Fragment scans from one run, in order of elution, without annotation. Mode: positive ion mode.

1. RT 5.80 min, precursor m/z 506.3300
102.068;16
124.082;13
133.086;100
177.113;40
376.177;36
377.179;78
432.238;25
433.242;93
488.953;12
489.306;59

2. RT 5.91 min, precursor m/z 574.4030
467.287;48
481.102;100
487.445;23
488.302;30
497.336;24
507.656;40
539.417;19
555.557;22
556.418;70
557.393;82

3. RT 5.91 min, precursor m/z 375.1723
263.048;53
264.051;4
319.111;100
320.114;9
375.174;63

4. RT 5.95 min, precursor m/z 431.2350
263.047;18
319.110;81
375.173;100

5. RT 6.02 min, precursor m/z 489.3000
376.207;7
377.214;9
431.444;6
432.315;38
433.260;100
433.972;4
471.384;22
472.360;36

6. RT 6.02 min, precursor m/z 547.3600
306.061;15
481.071;50
487.255;100
488.303;38
529.333;35
530.430;39
538.279;24
538.916;16
541.224;28
541.951;15

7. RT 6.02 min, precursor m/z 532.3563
319.111;3
375.173;100
431.236;83
487.299;29

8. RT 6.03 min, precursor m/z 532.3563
431.213;22
487.304;100
515.364;17

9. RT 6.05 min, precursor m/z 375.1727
263.048;60
319.110;100
375.174;47

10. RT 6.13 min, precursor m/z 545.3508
458.519;9
472.521;36
478.507;100
485.377;20
489.283;42
499.103;9
527.287;23
528.289;11
533.368;17
545.349;37

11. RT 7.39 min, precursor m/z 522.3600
184.047;100
415.091;11
415.783;3
504.388;85

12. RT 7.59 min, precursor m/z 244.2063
121.055;7
123.101;7
149.160;6
166.125;5
167.146;39
184.074;14
202.169;4
209.089;7
226.274;100
227.178;54

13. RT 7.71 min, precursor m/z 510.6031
133.085;6
134.091;4
162.111;9
163.117;48
164.124;31
191.090;39
192.096;100
193.102;36
210.129;58
255.233;57

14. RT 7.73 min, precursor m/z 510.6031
163.137;12
191.132;19
192.121;37
193.101;13
210.137;100
211.104;7
255.236;10
463.653;28
491.656;42
493.363;73

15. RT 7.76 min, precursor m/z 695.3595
415.276;13
499.322;9
637.323;60
652.586;60
657.044;18
658.573;14
659.360;7
677.517;7
686.675;100
687.572;33

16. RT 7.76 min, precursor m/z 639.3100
337.025;3
338.028;3
393.088;5
394.091;9
395.093;7
526.185;15
527.188;31
582.248;26
583.251;100
639.314;16

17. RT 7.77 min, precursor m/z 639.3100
526.328;4
581.680;21
582.361;100
583.018;68

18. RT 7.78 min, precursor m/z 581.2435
147.118;6
239.048;6
337.026;34
393.089;50
394.092;6
469.120;21
470.123;3
525.182;88
526.186;18
581.246;100

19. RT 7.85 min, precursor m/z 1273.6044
337.025;4
393.089;7
469.120;4
525.179;35
581.244;100
637.308;20
885.735;3
1051.296;3

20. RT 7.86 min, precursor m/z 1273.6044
525.147;12
581.236;38
637.279;100

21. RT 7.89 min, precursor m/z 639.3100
338.028;3
393.088;5
394.091;8
395.093;8
526.185;16
527.187;30
582.248;25
583.251;100
639.314;15

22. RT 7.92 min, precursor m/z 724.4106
381.331;23
454.371;29
514.423;19
594.430;20
638.427;100
639.366;16
666.965;23
681.943;21
706.692;95
707.642;51

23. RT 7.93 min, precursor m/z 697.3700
637.356;100
638.367;11
659.423;36
660.374;7
688.345;13
689.001;8

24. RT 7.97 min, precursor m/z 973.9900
337.064;16
581.250;16
637.372;93
638.492;52
639.493;68
654.447;38
655.489;67
656.400;100
657.461;13
825.569;15

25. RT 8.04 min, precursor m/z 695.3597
581.646;32
621.458;31
622.676;75
624.246;24
635.483;40
637.365;27
645.291;29
659.417;48
677.621;100
678.662;38

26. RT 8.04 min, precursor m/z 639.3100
337.025;4
393.088;5
394.091;8
395.092;8
471.124;3
526.185;14
527.187;31
582.248;21
583.251;100
639.315;15

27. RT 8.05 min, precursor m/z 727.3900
369.184;8
557.205;5
613.270;35
669.334;100
727.385;43

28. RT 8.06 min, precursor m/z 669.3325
181.027;21
227.048;4
245.095;8
283.110;12
313.121;33
369.184;100
501.146;4
557.208;54
613.271;81
669.335;32

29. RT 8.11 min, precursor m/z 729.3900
369.183;27
370.187;29
557.204;13
558.213;15
613.269;31
614.273;78
615.277;31
669.339;11
670.336;100
671.340;56

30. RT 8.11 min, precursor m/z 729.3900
669.410;20
670.376;100
671.354;20

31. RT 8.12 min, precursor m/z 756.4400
133.086;12
177.113;3
369.184;12
557.206;5
613.271;50
669.333;100
670.337;10
756.438;11

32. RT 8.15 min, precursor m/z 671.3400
181.027;27
313.121;27
369.184;66
370.187;90
371.190;33
558.212;57
559.214;34
614.275;100
615.277;77
671.340;38

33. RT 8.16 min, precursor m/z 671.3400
369.244;4
370.195;5
558.229;5
613.571;18
614.364;100
615.229;46
671.350;4

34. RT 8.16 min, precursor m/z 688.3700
471.132;4
671.333;100
679.706;11

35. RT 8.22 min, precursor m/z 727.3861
159.020;6
362.153;6
369.183;34
431.256;6
508.958;6
557.203;19
613.270;71
626.714;7
669.334;100
727.381;6

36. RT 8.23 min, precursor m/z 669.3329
181.027;17
245.095;7
283.110;12
313.121;29
369.184;100
383.200;3
501.146;3
557.208;55
613.271;99
669.334;44

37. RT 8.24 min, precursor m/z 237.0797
104.055;13
135.065;6
137.079;4
149.168;6
177.160;9
179.178;6
191.234;6
209.208;4
219.188;100

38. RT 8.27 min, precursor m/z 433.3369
162.111;20
163.117;66
164.101;5
191.112;9
204.100;6
205.106;100
206.112;97
223.139;61
372.310;6
373.316;23

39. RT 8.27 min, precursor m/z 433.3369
205.129;14
206.131;12
223.161;100
372.356;5
373.327;15
400.384;21
401.311;59
414.378;10
415.380;16

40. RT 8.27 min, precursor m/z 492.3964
296.217;16
311.338;13
432.332;13
433.404;42
434.455;32
447.440;24
473.444;19
474.316;32
475.402;100
483.405;14

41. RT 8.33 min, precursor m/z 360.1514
90.037;6
116.053;20
119.017;3
133.032;100
135.081;4
150.059;27
312.254;6

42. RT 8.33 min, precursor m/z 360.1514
116.114;9
133.018;45
150.035;100
287.177;6
300.204;12
311.148;8
312.298;16
328.334;39
342.308;15
343.198;43

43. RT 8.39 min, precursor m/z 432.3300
120.083;12
166.092;61
205.106;20
222.120;100
372.332;18
386.407;12
399.328;12
400.312;69
414.396;37
415.256;12

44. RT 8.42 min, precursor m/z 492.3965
432.355;54
433.278;26
434.320;38
447.317;34
456.458;31
457.179;37
473.505;52
474.389;65
475.310;100
483.447;36

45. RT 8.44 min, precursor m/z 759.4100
241.063;6
245.095;11
283.264;4
284.268;3
371.199;5
401.210;100
402.214;4
701.360;35

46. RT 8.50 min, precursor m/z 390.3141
336.338;100
354.328;47
372.274;34
373.127;3

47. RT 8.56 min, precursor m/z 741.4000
170.057;29
219.175;94
220.178;50
283.264;54
303.168;29
521.335;54
522.338;100
523.341;14
627.288;27
683.349;72

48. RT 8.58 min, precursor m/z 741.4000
219.160;15
220.174;10
283.242;13
521.359;28
522.304;55
523.362;16
683.309;100
722.573;8
723.468;15
741.395;71

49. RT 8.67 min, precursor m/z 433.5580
114.134;5
133.076;100
223.117;5
387.684;6
401.281;3
415.479;12
416.362;3

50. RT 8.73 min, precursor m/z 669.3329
181.027;18
227.048;3
245.095;8
283.110;12
313.121;31
369.184;100
501.146;4
557.208;55
613.271;90
669.335;39

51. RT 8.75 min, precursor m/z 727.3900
597.444;9
651.375;11
667.494;25
669.346;100
671.400;16
678.286;10
683.096;7
706.813;10
709.514;48
718.792;7

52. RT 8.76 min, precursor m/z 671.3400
181.027;25
313.121;28
369.184;68
370.187;93
371.190;30
558.212;58
559.214;32
614.275;100
615.277;68
671.340;38

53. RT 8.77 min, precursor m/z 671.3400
283.315;4
369.246;4
370.215;5
558.289;5
593.377;4
613.667;20
614.426;100
615.272;44
653.491;14
654.527;4

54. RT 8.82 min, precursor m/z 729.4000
669.319;9
670.411;12
671.311;100
711.427;6

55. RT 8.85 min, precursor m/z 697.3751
309.282;11
590.956;8
637.191;21
639.312;67
641.295;28
655.272;45
678.806;13
679.448;41
680.528;32
697.367;100

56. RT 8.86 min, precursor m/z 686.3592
431.168;14
459.236;13
496.322;10
601.202;6
626.441;6
627.755;10
628.646;9
667.661;8
668.496;38
669.492;100

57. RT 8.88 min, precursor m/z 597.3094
103.039;4
133.087;5
283.264;100
284.267;25
295.192;3
331.132;16
387.195;6

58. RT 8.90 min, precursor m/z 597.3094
283.268;65
387.140;34
536.410;21
537.376;41
539.319;31
561.412;91
562.416;40
578.606;37
579.461;100
580.491;61

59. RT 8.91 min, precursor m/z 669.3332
181.027;17
195.042;6
245.094;8
283.110;12
313.121;31
369.184;100
501.145;5
557.208;56
613.271;94
669.333;39

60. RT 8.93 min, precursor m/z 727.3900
573.416;12
603.472;9
609.369;9
654.440;11
667.341;36
669.240;100
708.583;11
709.491;43
710.496;19
718.843;12

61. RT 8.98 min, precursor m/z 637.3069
337.025;7
353.189;5
393.088;16
469.119;4
525.181;38
581.243;100
637.300;11

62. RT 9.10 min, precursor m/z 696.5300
309.242;36
637.369;6
638.324;38
678.584;8
679.461;100

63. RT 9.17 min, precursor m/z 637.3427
165.032;14
241.063;7
297.126;12
353.189;100
393.088;4
525.158;5
525.224;25
581.286;95
637.345;99

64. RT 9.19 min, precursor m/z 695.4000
353.188;5
581.282;16
637.344;100
695.396;51

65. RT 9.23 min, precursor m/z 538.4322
283.302;24
520.826;12
521.437;100

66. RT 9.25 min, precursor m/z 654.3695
117.055;9
133.086;11
184.074;10
234.016;7
283.264;45
309.280;74
310.283;100
311.286;71
332.820;8
637.312;7

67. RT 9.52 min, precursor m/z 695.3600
184.034;100
185.026;47
523.412;23
565.269;28
613.208;31
635.389;80
637.309;83
651.374;36
677.471;79
686.648;31

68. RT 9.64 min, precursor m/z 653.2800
329.098;9
385.161;4
409.065;8
541.159;37
597.222;100
653.284;72

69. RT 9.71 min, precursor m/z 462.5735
143.070;34
145.052;82
146.053;3
429.655;8
430.529;61
444.667;18
445.520;100

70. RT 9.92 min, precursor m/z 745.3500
133.086;21
184.074;10
209.856;7
548.085;6
568.369;7
575.171;9
631.236;64
687.299;100
737.943;7
745.346;27

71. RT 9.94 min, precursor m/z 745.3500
687.335;100
727.513;14
728.609;12

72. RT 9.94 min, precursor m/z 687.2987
198.993;28
239.048;4
331.087;34
387.150;81
519.112;20
575.175;91
631.237;100
687.300;19

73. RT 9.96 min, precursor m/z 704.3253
569.137;7
648.402;5
686.701;11
687.329;100
695.305;87
696.050;23

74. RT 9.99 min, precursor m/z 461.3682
162.111;19
163.117;63
164.101;5
191.112;7
204.100;6
205.106;100
206.112;93
223.139;61
400.342;6
401.348;20

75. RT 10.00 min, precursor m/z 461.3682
205.116;20
206.120;16
222.160;7
223.166;100
400.318;7
401.354;18
428.354;25
429.319;73
442.364;11
443.359;17

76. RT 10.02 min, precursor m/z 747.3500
662.680;13
687.381;40
688.415;41
689.386;100
711.070;10
712.759;13
729.610;80
730.698;64
739.005;39
739.675;16

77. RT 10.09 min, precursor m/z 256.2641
111.114;1
137.119;1
196.133;1
203.201;5
210.188;1
214.128;1
221.160;11
238.208;4
239.166;12
256.266;100

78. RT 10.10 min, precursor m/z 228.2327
109.107;5
170.053;10
182.099;3
193.142;93
210.190;22
211.163;100

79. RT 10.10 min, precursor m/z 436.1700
105.940;5
110.071;39
163.061;15
170.093;80
224.226;5
232.252;5
237.080;72
238.080;28
239.077;100
324.862;5

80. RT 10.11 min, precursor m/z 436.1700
237.078;10
238.147;5
239.054;12
387.015;100
418.920;50

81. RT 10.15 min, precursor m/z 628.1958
371.190;14
415.218;16
543.228;14
561.881;10
568.085;13
570.252;13
593.213;16
609.669;10
610.446;17
611.414;100

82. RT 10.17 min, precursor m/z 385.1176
133.128;10
146.093;19
149.045;11
163.061;100
181.072;17
237.080;5
281.052;27
297.047;3
299.062;15

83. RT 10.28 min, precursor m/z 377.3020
85.036;100
85.971;27
92.071;54
132.101;75
135.039;28
195.129;49
247.137;21
316.960;19
359.241;95
360.184;31

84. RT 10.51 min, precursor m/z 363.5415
90.126;100
123.925;27
189.787;27
204.940;33
236.905;26
305.880;29
343.960;28
346.395;26
346.409;40
359.411;34

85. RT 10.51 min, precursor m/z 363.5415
99.135;18
149.053;14
195.088;18
247.087;40
302.679;100
305.230;21
307.178;23
319.212;23
327.252;18
347.363;15

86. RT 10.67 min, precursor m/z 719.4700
184.074;4
191.144;17
192.147;11
551.176;13
607.238;100
663.302;22
719.471;24

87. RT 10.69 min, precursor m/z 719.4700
607.277;8
645.589;4
646.448;16
663.336;88
701.508;15
702.457;100

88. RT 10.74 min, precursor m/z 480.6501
133.128;2
134.134;31
162.143;9
163.150;7
167.994;2
179.170;1
180.176;11
480.651;100

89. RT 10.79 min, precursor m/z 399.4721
115.073;100
181.084;5
183.061;5
199.074;22
213.056;25
267.121;8
296.297;4
299.164;5
311.147;4
311.294;13

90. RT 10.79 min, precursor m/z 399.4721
115.070;13
199.048;11
255.116;7
267.174;3
299.129;63
311.250;100
339.235;7
358.434;90
381.203;17
382.280;4

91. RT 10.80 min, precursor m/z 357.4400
255.188;2
339.207;1
357.436;100

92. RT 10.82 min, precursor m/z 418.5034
98.975;4
116.053;11
172.116;6
357.441;15
375.448;4
376.457;100
377.460;29

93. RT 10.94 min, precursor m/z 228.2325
127.099;5
168.100;25
169.136;32
170.177;39
175.208;33
186.135;11
192.245;19
193.235;70
210.168;42
211.236;100

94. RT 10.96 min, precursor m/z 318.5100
111.132;100
126.988;67
128.158;13
152.084;4
290.284;4
300.226;13

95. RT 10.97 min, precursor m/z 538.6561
131.112;4
132.096;44
132.118;24
146.112;54
206.155;100
238.182;12

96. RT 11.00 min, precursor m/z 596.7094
312.322;12
313.324;9
314.325;6
519.152;5
536.358;5
537.526;14
538.628;100
561.488;6
578.448;15
579.468;25

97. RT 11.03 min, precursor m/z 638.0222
133.086;23
172.844;10
323.225;13
329.243;13
330.248;37
393.086;18
525.178;29
526.185;34
581.243;71
582.246;100

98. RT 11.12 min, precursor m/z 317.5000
80.082;13
94.039;100
109.131;22
218.199;16
252.040;12
258.724;12
297.726;25
299.221;28

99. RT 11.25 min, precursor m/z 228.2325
88.032;14
101.137;9
160.132;7
169.172;17
170.212;54
187.110;10
192.181;11
193.232;31
210.202;66
211.155;100

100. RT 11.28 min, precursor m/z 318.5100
109.127;14
111.129;100
125.138;5
137.182;11
155.138;6
157.205;9
230.238;6
259.913;8
300.231;12
301.147;20

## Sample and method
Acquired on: LTQ Velos ETD
Study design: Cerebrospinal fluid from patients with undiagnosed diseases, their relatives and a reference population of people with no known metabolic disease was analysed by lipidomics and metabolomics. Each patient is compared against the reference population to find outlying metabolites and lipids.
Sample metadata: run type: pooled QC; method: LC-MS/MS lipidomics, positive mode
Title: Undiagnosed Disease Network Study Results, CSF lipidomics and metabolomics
